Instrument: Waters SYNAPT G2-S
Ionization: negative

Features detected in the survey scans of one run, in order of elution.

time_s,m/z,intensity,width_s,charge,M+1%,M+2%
735,564.330,4.5e2,11,-,-,-
735,828.462,4.1e2,16,-,-,-
735,128.035,4.0e2,14,-,-,-
735,395.272,4.0e2,7,-,-,-
736,299.259,3.9e3,5,-,-,-
736,397.235,8.0e2,8,-,-,-
736,860.562,4.8e2,12,-,-,-
736,755.506,4.7e2,12,-,-,-
736,395.213,4.6e2,6,-,-,-
736,794.493,4.2e2,12,-,-,-
736,297.279,4.0e2,11,-,-,-
737,810.503,4.1e3,8,1,51,26
737,325.274,2.3e3,4,-,-,-
737,457.287,1.9e3,5,1,19,-
737,205.160,9.0e2,11,-,-,-
737,861.416,7.4e2,17,-,-,-
737,422.229,5.7e2,14,-,-,-
737,272.883,5.6e2,6,-,-,-
737,427.157,5.6e2,15,-,-,-
737,823.530,4.4e2,12,-,-,-
740,513.308,1.2e3,10,-,-,-
740,176.896,7.6e2,11,-,-,-
740,415.319,4.5e2,10,-,-,-
741,337.236,2.7e3,5,-,-,-
742,196.904,4.5e2,9,-,-,-
743,395.188,1.6e3,5,1,29,-
743,810.508,1.6e3,5,-,-,-
744,363.251,6.8e2,5,-,-,-
745,359.295,1.6e3,4,-,-,-
745,135.895,4.8e2,11,-,-,-
746,555.382,5.8e2,6,-,-,-
748,467.310,5.0e2,9,-,-,-
748,458.291,4.1e2,10,-,-,-
751,579.359,3.2e3,4,-,-,-
751,543.383,1.7e3,3,-,-,-
752,277.122,2.5e3,4,1,13,-
752,606.378,1.6e3,4,1,63,-
752,605.373,1.2e3,4,-,-,-
753,457.286,1.2e3,16,-,-,-
753,297.244,6.2e2,11,-,-,-
755,396.348,7.8e2,4,-,-,-
755,491.267,4.6e2,8,-,-,-
755,505.340,4.1e2,14,1,39,-
757,910.429,4.9e2,21,-,-,-
758,467.317,4.4e2,11,-,-,-
759,97.933,6.1e2,11,-,-,-
760,466.307,1.1e3,17,-,-,-
760,187.098,6.6e2,8,-,-,-
760,256.846,4.1e2,23,-,-,-
763,159.939,9.4e2,11,-,-,-
764,500.277,2.6e3,6,1,22,8
764,114.935,1.7e3,7,-,-,-
764,425.304,1.5e3,5,-,-,-
764,159.940,1.0e3,7,-,-,-
764,919.702,8.0e2,7,-,-,-
764,327.290,7.9e2,4,-,-,-
764,761.496,7.5e2,8,1,41,-
764,589.517,7.3e2,4,-,-,-
764,267.144,6.7e2,6,-,-,-
764,758.470,6.4e2,15,1,31,-
764,235.100,6.4e2,6,-,-,-
764,842.552,5.8e2,5,-,-,-
764,353.267,5.6e2,5,-,-,-
764,528.269,5.0e2,8,-,-,-
764,237.917,4.9e2,4,-,-,-
764,297.242,4.7e2,7,-,-,-
764,505.335,4.3e2,11,-,-,-
764,595.317,4.0e2,6,-,-,-
765,293.179,4.2e3,11,1,18,5
765,99.926,4.1e3,11,-,-,-
765,160.936,3.8e3,7,-,-,-
765,341.269,3.5e3,6,1,24,-
765,279.163,2.9e3,6,1,18,-
765,421.225,2.8e3,7,1,17,9
765,524.276,2.5e3,5,1,25,-
765,660.423,2.5e3,6,1,53,14
765,377.267,2.4e3,5,1,18,-
765,381.194,2.3e3,4,-,-,-
765,238.913,2.2e3,6,-,-,-
765,251.132,1.6e3,7,1,13,-
765,199.851,1.5e3,3,-,-,-
765,266.151,1.5e3,13,-,-,-
765,176.895,1.4e3,5,-,-,-
765,195.906,1.4e3,6,-,-,-
765,118.927,1.2e3,9,-,-,-
765,337.205,1.2e3,6,1,20,-
765,223.028,1.1e3,6,-,-,-
765,526.291,9.5e2,5,1,27,-
765,295.158,9.4e2,7,-,-,-
765,919.708,9.3e2,5,1,85,25
765,481.426,9.0e2,4,1,26,-
765,277.122,8.8e2,9,-,-,-
765,196.903,7.8e2,5,-,-,-
765,161.936,7.6e2,5,-,-,-
765,214.859,7.2e2,6,-,-,-
765,353.199,7.1e2,7,-,-,-
765,621.331,6.8e2,6,1,34,-
765,480.310,6.0e2,8,-,-,-
765,177.903,5.9e2,6,-,-,-
765,836.519,5.7e2,5,1,44,-
765,263.132,5.7e2,9,-,-,-
765,100.926,5.6e2,10,-,-,-
765,321.209,5.5e2,6,-,-,-
765,778.498,5.5e2,8,-,-,-
765,422.225,5.2e2,6,-,-,-
765,323.190,5.2e2,13,-,-,-
765,328.235,4.8e2,7,-,-,-
765,873.701,4.7e2,11,-,-,-
765,159.892,4.4e2,6,-,-,-
765,395.245,4.2e2,5,-,-,-
765,277.146,4.2e2,8,-,-,-
765,192.912,3.9e2,5,-,-,-
766,427.320,1.2e3,4,-,-,-
766,734.473,1.1e3,17,1,37,-
766,874.541,4.8e2,14,-,-,-
766,178.051,4.5e2,7,-,-,-
766,369.299,4.4e2,10,-,-,-
767,419.354,6.6e2,7,-,-,-
768,100.934,2.2e3,84,-,-,-
768,165.979,6.9e2,19,-,-,-
768,187.098,6.4e2,12,-,-,-
768,341.004,5.8e2,50,-,-,-
768,213.015,5.7e2,12,-,-,-
769,335.295,2.7e3,4,1,19,-
771,359.153,3.7e3,5,-,-,-
771,427.215,2.5e3,5,1,35,-
773,922.540,1.7e3,23,1,52,-
773,355.284,1.1e3,4,1,20,-
775,561.377,5.1e2,4,1,51,-
776,307.213,4.0e2,8,-,-,-
777,585.328,1.1e3,10,1,34,25
779,255.233,1.0e3,8,1,20,-
779,808.486,6.1e2,20,1,49,-
779,225.150,4.2e2,4,-,-,-
781,1022.464,4.3e2,14,1,60,-
782,266.149,6.3e2,6,-,-,-
783,365.341,2.1e3,7,1,34,-
783,808.492,5.5e2,9,1,55,-
783,465.265,4.3e2,8,-,-,-
784,734.479,4.1e2,8,-,-,-
787,339.327,1.4e3,7,1,30,-
789,101.934,4.3e2,36,-,-,-
791,297.280,8.1e2,7,-,-,-
791,705.330,6.4e2,5,1,26,-
791,139.930,6.0e2,19,-,-,-
792,605.406,1.0e3,5,1,31,-
794,421.227,1.1e3,8,-,-,-
800,149.995,6.6e2,4,-,-,-
802,139.930,2.9e3,5,-,-,-
802,143.923,2.4e3,5,-,-,-
802,138.961,6.6e2,5,-,-,-
803,97.934,4.1e3,6,-,-,-
803,196.984,3.7e3,4,-,-,-
803,948.557,2.3e3,9,1,53,-
803,489.276,1.3e3,5,-,-,-
803,887.527,1.1e3,5,-,-,-
803,267.090,8.2e2,4,-,-,-
803,239.060,6.7e2,4,-,-,-
804,161.913,4.3e3,5,-,-,-
804,339.185,4.2e3,4,-,-,-
804,323.189,3.7e3,5,-,-,-
804,397.226,2.9e3,5,-,-,-
804,351.221,2.8e3,5,-,-,-
804,1048.484,2.7e3,5,-,-,-
804,381.230,2.6e3,5,-,-,-
804,115.921,2.2e3,5,-,-,-
804,297.153,2.2e3,3,-,-,-
804,383.210,2.2e3,4,-,-,-
804,325.183,2.0e3,8,-,-,-
804,858.417,1.7e3,4,-,-,-
804,721.257,1.6e3,4,1,32,-
804,988.461,1.4e3,5,1,69,-
804,303.200,1.4e3,7,-,-,-
804,512.266,1.3e3,7,-,-,-
804,467.317,1.3e3,5,-,-,-
804,367.215,1.3e3,4,-,-,-
804,477.303,1.3e3,6,-,-,-
804,339.200,1.2e3,6,-,-,-
804,425.257,1.0e3,4,-,-,-
804,395.246,9.9e2,5,-,-,-
804,463.288,7.7e2,6,-,-,-
804,479.320,7.4e2,7,-,-,-
804,834.399,6.2e2,5,-,-,-
804,898.429,4.9e2,5,-,-,-
805,514.282,4.0e3,4,1,30,-
805,275.168,3.7e3,4,1,12,-
805,321.211,3.6e3,4,-,-,-
805,114.934,3.0e3,6,-,-,-
805,118.927,2.6e3,5,-,-,-
805,277.184,2.6e3,6,-,-,-
805,132.900,2.1e3,4,-,-,-
805,419.156,2.1e3,4,-,-,-
805,836.413,1.7e3,4,1,54,-
805,1022.486,1.5e3,9,-,-,-
805,137.892,1.4e3,7,-,-,-
805,100.926,1.3e3,6,-,-,-
805,1164.395,1.0e3,4,-,-,-
805,576.201,9.3e2,5,-,-,-
805,762.254,6.5e2,4,-,-,-
805,405.140,6.5e2,4,-,-,-
